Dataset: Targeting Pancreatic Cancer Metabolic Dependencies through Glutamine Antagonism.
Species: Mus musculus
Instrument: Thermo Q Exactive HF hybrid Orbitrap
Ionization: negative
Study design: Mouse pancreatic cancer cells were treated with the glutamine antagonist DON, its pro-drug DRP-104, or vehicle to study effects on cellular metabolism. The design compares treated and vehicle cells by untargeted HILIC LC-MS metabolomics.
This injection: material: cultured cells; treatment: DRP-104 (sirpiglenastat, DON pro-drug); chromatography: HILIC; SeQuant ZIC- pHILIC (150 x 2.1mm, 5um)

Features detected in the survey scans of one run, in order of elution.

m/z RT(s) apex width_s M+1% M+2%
121.8237 1004 3.2e4 11 - -
77.9933 1005 2.8e4 8 - -
601.0070 1008 5.4e4 18 23 -
190.9723 1009 5.0e4 13 - -
184.9849 1009 4.5e4 34 - -
622.9883 1009 4.3e4 19 17 -
77.9699 1009 2.7e4 5 - -
80.9639 1011 9.3e4 9 - -
94.9914 1011 4.7e4 60 - -
185.0815 1011 2.7e4 40 - -
338.9876 1013 1.2e5 38 7 -
116.9816 1013 4.0e4 28 - -
121.8680 1013 2.6e4 15 - -
204.0327 1015 1.4e5 16 - -
248.0226 1015 1.1e5 17 9 -
121.8460 1015 3.0e4 16 - -
164.9585 1016 2.9e4 23 - -
121.8691 1016 2.8e4 15 - -
121.8248 1016 2.7e4 13 - -
127.8963 1016 2.6e4 39 - -
94.9628 1017 9.0e4 8 - -
96.9515 1017 3.6e4 13 - -
96.9860 1017 2.8e4 9 - -
240.8700 1017 2.8e4 23 - -
94.9965 1019 9.9e4 13 - -
191.0676 1019 4.9e4 12 - -
91.0369 1019 4.0e4 12 - -
172.9990 1019 2.7e4 13 - -
94.9625 1021 1.0e5 5 - -
134.8642 1021 5.9e4 28 - -
96.9759 1023 8.6e4 66 - -
77.9687 1025 3.0e4 50 - -
164.9585 1025 2.7e4 20 - -
94.9958 1028 9.3e4 10 - -
208.9336 1028 4.2e4 32 - -
191.0656 1028 3.7e4 10 - -
91.0362 1028 3.6e4 10 - -
172.9973 1028 3.2e4 10 - -
96.9852 1028 3.0e4 11 - -
155.9463 1028 2.8e4 24 - -
94.9913 1029 4.8e4 10 - -
174.9532 1029 4.0e4 20 - -
157.1227 1029 2.9e4 33 - -
94.9625 1031 1.1e5 12 - -
127.9826 1031 4.5e4 40 - -
80.9639 1032 9.6e4 20 - -
158.9430 1032 7.2e4 26 - -
419.0870 1034 5.0e4 29 24 -
91.0369 1034 3.7e4 12 - -
170.0198 1034 3.7e4 24 - -
77.9692 1034 3.5e4 20 - -
191.0677 1034 3.5e4 11 - -
127.8959 1034 3.3e4 27 - -
172.9990 1034 3.1e4 12 - -
185.0806 1034 2.9e4 149 - -
91.0051 1036 4.4e4 43 - -
174.9536 1036 4.3e4 51 - -
77.9696 1036 3.6e4 11 - -
172.9156 1036 3.5e4 40 - -
76.9566 1036 2.7e4 51 - -
94.9965 1038 9.5e4 12 - -
94.9626 1039 1.0e5 16 - -
134.8643 1039 3.6e4 12 - -
169.0972 1043 4.0e4 41 - -
94.9959 1044 1.1e5 7 - -
96.9854 1044 3.2e4 14 - -
194.9393 1045 2.6e4 9 - -
94.9913 1047 6.3e4 24 - -
162.9590 1048 1.3e5 29 - -
329.0107 1048 3.1e4 13 - -
77.9684 1049 3.5e4 21 - -
170.0197 1049 2.7e4 28 - -
121.8454 1051 2.6e4 11 - -
80.9639 1053 1.1e5 14 - -
158.9431 1056 7.3e4 48 - -
166.0145 1056 2.7e4 30 - -
114.9349 1060 1.8e5 24 - -
94.9964 1060 9.6e4 12 - -
122.9662 1060 4.0e4 104 - -
91.0055 1060 3.6e4 5 - -
96.9854 1060 2.8e4 9 - -
76.9812 1060 2.6e4 8 - -
91.0369 1061 4.1e4 9 - -
167.0567 1061 3.0e4 53 - -
116.9506 1061 2.7e4 9 - -
80.9639 1063 1.0e5 24 - -
128.0354 1068 2.8e4 11 - -
96.9854 1069 2.6e4 16 - -
131.0813 1071 1.2e5 20 - -
121.0282 1072 5.4e4 164 - -
169.0972 1072 4.1e4 56 - -
127.9833 1073 3.9e4 17 - -
172.9167 1073 3.6e4 8 - -
116.9050 1073 3.1e4 21 - -
313.9297 1073 3.1e4 85 - -
235.9525 1073 2.9e4 55 - -
114.9349 1075 1.8e5 8 - -
94.9966 1075 8.3e4 9 - -
94.9913 1075 6.2e4 16 - -
77.9685 1075 3.3e4 20 - -
172.9992 1075 2.8e4 16 - -
89.0415 1076 8.4e4 284 - -
93.0176 1077 3.4e4 22 - -
116.9042 1077 3.3e4 27 - -
77.9684 1077 2.8e4 13 - -
94.9624 1080 9.4e4 13 - -
143.9148 1080 2.8e4 30 - -
114.9349 1081 1.8e5 7 - -
165.0184 1081 1.3e5 65 6 -
209.0082 1081 7.3e4 13 7 -
121.8430 1081 2.9e4 5 - -
155.9455 1084 2.8e4 72 - -
158.9430 1085 6.6e4 37 - -
155.9460 1093 3.0e4 38 - -
91.0369 1098 3.8e4 19 - -
116.9506 1098 3.4e4 19 - -
121.8431 1098 2.8e4 7 - -
174.9539 1099 5.8e4 13 - -
94.9628 1100 1.1e5 17 - -
127.9825 1100 5.0e4 37 - -
77.9683 1102 5.1e4 10 - -
236.9202 1102 3.3e4 203 - -
133.0132 1102 2.9e4 23 - -
258.9023 1103 2.6e4 147 - -
195.9049 1106 1.3e5 100 - -
93.0175 1106 3.4e4 14 - -
117.9273 1107 1.1e5 99 - -
170.0197 1107 3.9e4 62 - -
224.9148 1109 7.1e4 276 - -
272.8822 1109 6.0e4 125 - -
116.9500 1109 4.0e4 14 - -
143.9142 1110 2.9e4 83 - -
94.9959 1113 1.2e5 15 - -
172.9990 1115 4.7e4 18 - -
77.9682 1115 4.4e4 7 - -
93.0175 1115 3.2e4 15 - -
91.0369 1117 3.9e4 12 - -
76.9813 1117 2.6e4 11 - -
116.9502 1119 3.7e4 20 - -
323.1448 1119 3.5e4 23 - -
111.0074 1121 6.5e4 30 - -
94.9956 1122 6.2e4 20 - -
167.0566 1122 2.8e4 116 - -
94.9961 1123 1.2e5 32 - -
167.0564 1123 2.9e4 46 - -
172.9978 1125 5.6e4 15 - -
91.0364 1125 4.4e4 15 - -
76.9810 1125 3.1e4 30 - -
129.0120 1125 2.9e4 178 - -
166.0917 1125 2.9e4 30 - -
77.9679 1125 2.9e4 22 - -
154.9811 1125 2.7e4 33 - -
93.0175 1126 2.7e4 5 - -
170.0198 1127 4.5e4 24 - -
82.9529 1127 4.4e4 504 - -
172.9151 1129 5.9e4 8 - -
121.8430 1129 2.9e4 23 - -
154.9107 1129 2.7e4 11 - -
94.9913 1131 7.6e4 27 - -
77.9684 1131 3.1e4 7 - -
139.0058 1133 1.5e5 93 - -
158.9430 1133 6.0e4 30 - -
121.0281 1133 4.4e4 46 - -
91.0369 1134 3.8e4 14 - -
76.9813 1134 2.6e4 14 - -
77.9681 1136 3.6e4 12 - -
121.8419 1136 2.7e4 8 - -
133.0130 1137 3.1e4 63 - -
94.9913 1138 7.4e4 9 - -
172.9989 1138 5.3e4 14 - -
116.9506 1138 2.7e4 14 - -
156.9426 1140 3.1e4 74 - -
76.9567 1140 2.9e4 23 - -
172.9160 1141 6.0e4 18 - -
127.9830 1141 5.2e4 15 - -
169.0975 1141 5.0e4 10 - -
116.9045 1141 3.7e4 18 - -
166.0149 1141 3.1e4 39 - -
185.0808 1141 2.7e4 146 - -
114.9349 1142 1.9e5 27 - -
94.9627 1142 1.2e5 16 - -
169.0972 1142 5.8e4 29 - -
170.0198 1142 5.2e4 54 - -
126.9037 1144 1.6e5 449 - -
93.0175 1144 3.5e4 11 - -
192.9104 1144 2.8e4 27 - -
121.8408 1144 2.6e4 22 - -
99.9243 1145 3.4e4 125 - -
143.9146 1145 2.7e4 89 - -
94.9961 1147 1.2e5 6 - -
94.9913 1147 7.9e4 10 - -
172.9976 1147 6.2e4 20 - -
91.0364 1147 4.6e4 20 - -
116.9499 1147 3.9e4 16 - -
77.9690 1147 3.3e4 8 - -
76.9809 1147 3.1e4 16 - -
154.9807 1147 3.0e4 33 - -
166.0915 1147 2.9e4 16 - -
172.9167 1149 5.5e4 8 - -
116.9049 1149 3.3e4 8 - -
